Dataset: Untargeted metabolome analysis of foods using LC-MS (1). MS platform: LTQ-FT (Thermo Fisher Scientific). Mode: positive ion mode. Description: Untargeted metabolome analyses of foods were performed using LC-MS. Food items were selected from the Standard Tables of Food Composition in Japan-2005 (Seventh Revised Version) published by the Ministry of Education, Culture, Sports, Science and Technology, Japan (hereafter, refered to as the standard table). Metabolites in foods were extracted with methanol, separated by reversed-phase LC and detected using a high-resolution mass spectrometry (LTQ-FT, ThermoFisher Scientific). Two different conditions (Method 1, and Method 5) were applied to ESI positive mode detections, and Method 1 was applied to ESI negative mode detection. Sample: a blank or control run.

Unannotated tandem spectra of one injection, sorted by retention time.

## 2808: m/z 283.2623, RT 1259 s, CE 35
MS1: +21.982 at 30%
<mz_values>95.0507 195.2406 197.1679 200.9225 213.2370 225.2605 226.8188 229.1257 237.0514 241.1509 241.9878 254.9059 265.2888 267.0956</mz_values>
<intensity_values>8 3 3 4 3 5 4 3 7 14 10 5 100 4</intensity_values>

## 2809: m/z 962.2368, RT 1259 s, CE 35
<mz_values>881.1997 923.6859 953.3286</mz_values>
<intensity_values>99 31 100</intensity_values>

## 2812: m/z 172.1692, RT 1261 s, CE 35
<mz_values>108.9946 126.1043 130.8278 140.1396 148.9774 154.0287 156.0139 163.1636</mz_values>
<intensity_values>3 3 100 2 3 45 3 5</intensity_values>

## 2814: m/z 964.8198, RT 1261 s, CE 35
<mz_values>287.2494 651.5707 869.9543</mz_values>
<intensity_values>100 81 67</intensity_values>

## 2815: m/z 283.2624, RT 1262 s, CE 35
<mz_values>81.1021 97.0908 109.0029 135.1183 163.2015 165.1774 176.9185 190.9240 213.2535 225.2182 241.1416 242.7993 247.3136 265.2237</mz_values>
<intensity_values>3 3 7 16 10 8 5 3 8 6 22 3 26 100</intensity_values>

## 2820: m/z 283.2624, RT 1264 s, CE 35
<mz_values>97.0971 109.0697 123.0125 132.9844 134.8817 137.1031 148.9440 153.1286 165.0813 195.1663 225.2561 241.1254 255.1204 265.2820</mz_values>
<intensity_values>6 19 9 11 8 5 12 9 7 9 4 14 8 100</intensity_values>

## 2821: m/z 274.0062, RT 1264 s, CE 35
<mz_values>144.9547 189.0040 232.0043 232.9300 250.8388 255.1828 256.0334 274.0076</mz_values>
<intensity_values>16 16 21 100 22 10 55 19</intensity_values>

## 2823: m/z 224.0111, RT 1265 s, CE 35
<mz_values>124.9918 151.0739 182.9143 203.1162 208.1622 209.1700</mz_values>
<intensity_values>3 10 100 2 2 10</intensity_values>

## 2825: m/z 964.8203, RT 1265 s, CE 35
<mz_values>696.1124 920.3990 930.5635</mz_values>
<intensity_values>99 100 62</intensity_values>

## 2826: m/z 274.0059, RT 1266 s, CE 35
<mz_values>160.9223 177.1577 229.0659 233.0083 256.1643 257.2753</mz_values>
<intensity_values>21 46 51 86 100 71</intensity_values>

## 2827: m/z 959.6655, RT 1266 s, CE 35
<mz_values>941.0704</mz_values>
<intensity_values>100</intensity_values>

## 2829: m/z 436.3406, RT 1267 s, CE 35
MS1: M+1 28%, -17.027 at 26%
<mz_values>391.0023 394.9456 406.4416 409.0282 412.9441 416.4272 419.2976 426.3538</mz_values>
<intensity_values>100 3 5 3 3 6 3 4</intensity_values>

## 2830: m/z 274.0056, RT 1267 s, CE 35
<mz_values>178.8555 232.6761 256.0157 257.1768</mz_values>
<intensity_values>36 100 9 30</intensity_values>

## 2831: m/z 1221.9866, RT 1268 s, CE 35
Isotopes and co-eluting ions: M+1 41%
<mz_values>766.0479 778.0319 858.1213 878.0251 890.0308 891.0652 959.3300 977.9358 979.3131 990.0580 991.0297 1090.1469 1091.2074</mz_values>
<intensity_values>6 3 3 17 9 3 3 24 3 55 7 100 9</intensity_values>

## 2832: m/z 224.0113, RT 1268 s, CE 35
<mz_values>183.0264 200.8016 207.2229 208.0991</mz_values>
<intensity_values>100 10 74 12</intensity_values>

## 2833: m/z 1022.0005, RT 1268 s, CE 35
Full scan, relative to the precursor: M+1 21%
<mz_values>442.8934 646.0571 647.1207 665.9855 759.3864 778.0981 779.3472 790.1261 870.2675 890.0522 891.1078 948.4358 990.0497 1012.8145</mz_values>
<intensity_values>4 5 3 9 6 33 12 42 3 100 6 4 7 6</intensity_values>

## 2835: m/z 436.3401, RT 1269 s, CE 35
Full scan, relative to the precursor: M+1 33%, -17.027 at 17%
<mz_values>391.1410 419.2418</mz_values>
<intensity_values>100 3</intensity_values>

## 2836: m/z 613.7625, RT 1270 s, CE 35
<mz_values>284.9796 357.1187 604.4166</mz_values>
<intensity_values>65 9 100</intensity_values>

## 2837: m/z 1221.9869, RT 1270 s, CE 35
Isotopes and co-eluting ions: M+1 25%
<mz_values>655.1865 766.1082 777.9977 878.0819 878.7855 889.5793 890.2156 891.1332 978.2063 979.2905 990.0983 991.0883 1090.0505 1091.0054</mz_values>
<intensity_values>4 6 9 19 4 4 16 5 23 5 54 6 100 9</intensity_values>

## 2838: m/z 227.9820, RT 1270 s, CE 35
<mz_values>186.9296 200.0895 207.0481 209.9890 211.1382 219.1608</mz_values>
<intensity_values>100 3 3 4 2 2</intensity_values>

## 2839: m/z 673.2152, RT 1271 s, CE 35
<mz_values>547.1843 599.5181 616.0457 632.6734 637.8071 653.0990 654.6028</mz_values>
<intensity_values>42 81 64 16 100 36 50</intensity_values>

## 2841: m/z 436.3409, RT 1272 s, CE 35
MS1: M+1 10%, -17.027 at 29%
<mz_values>167.0153 390.9593 391.6727 395.0015</mz_values>
<intensity_values>2 100 3 2</intensity_values>

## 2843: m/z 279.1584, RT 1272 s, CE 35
<mz_values>87.0816 149.0906 166.8977 173.1653 196.9283 204.1303 205.0221 209.1113 235.1397 237.9149 251.0379 261.1229 261.7621 275.3010</mz_values>
<intensity_values>4 5 32 14 3 17 100 3 11 16 5 23 5 9</intensity_values>

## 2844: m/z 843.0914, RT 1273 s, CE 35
<mz_values>804.7977 806.9387 824.4660</mz_values>
<intensity_values>49 100 76</intensity_values>

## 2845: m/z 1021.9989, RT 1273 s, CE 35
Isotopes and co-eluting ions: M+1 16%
<mz_values>455.1879 546.1197 552.2694 666.3773 667.0659 678.1494 758.0699 778.0936 779.0380 790.1284 890.1721 891.1035 989.9443 1004.4727</mz_values>
<intensity_values>5 2 8 13 9 6 9 29 27 17 100 23 10 6</intensity_values>

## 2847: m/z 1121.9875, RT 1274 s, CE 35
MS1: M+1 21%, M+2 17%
<mz_values>566.6348 665.8860 678.1138 754.1199 765.8505 778.0880 790.2430 869.9884 878.3236 890.1373 970.1201 990.0149 991.0388 1103.4919</mz_values>
<intensity_values>4 4 4 4 19 20 11 5 23 29 8 100 21 4</intensity_values>

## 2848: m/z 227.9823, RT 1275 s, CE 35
<mz_values>168.0357 186.9322 210.1065 211.1167</mz_values>
<intensity_values>3 100 4 2</intensity_values>

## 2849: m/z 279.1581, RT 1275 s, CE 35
<mz_values>148.9266 161.0206 167.0262 204.8682 261.0981</mz_values>
<intensity_values>7 3 10 100 12</intensity_values>

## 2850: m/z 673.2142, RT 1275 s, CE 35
<mz_values>420.8787 559.0005 627.0230 631.8218 654.7782 657.1218</mz_values>
<intensity_values>31 43 18 92 53 100</intensity_values>

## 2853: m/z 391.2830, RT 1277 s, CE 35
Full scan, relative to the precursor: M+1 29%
<mz_values>148.9327 150.1494 167.0187 167.9104 233.7609 264.9258 279.9364 321.2814 351.1462</mz_values>
<intensity_values>100 26 18 9 12 18 23 5 7</intensity_values>
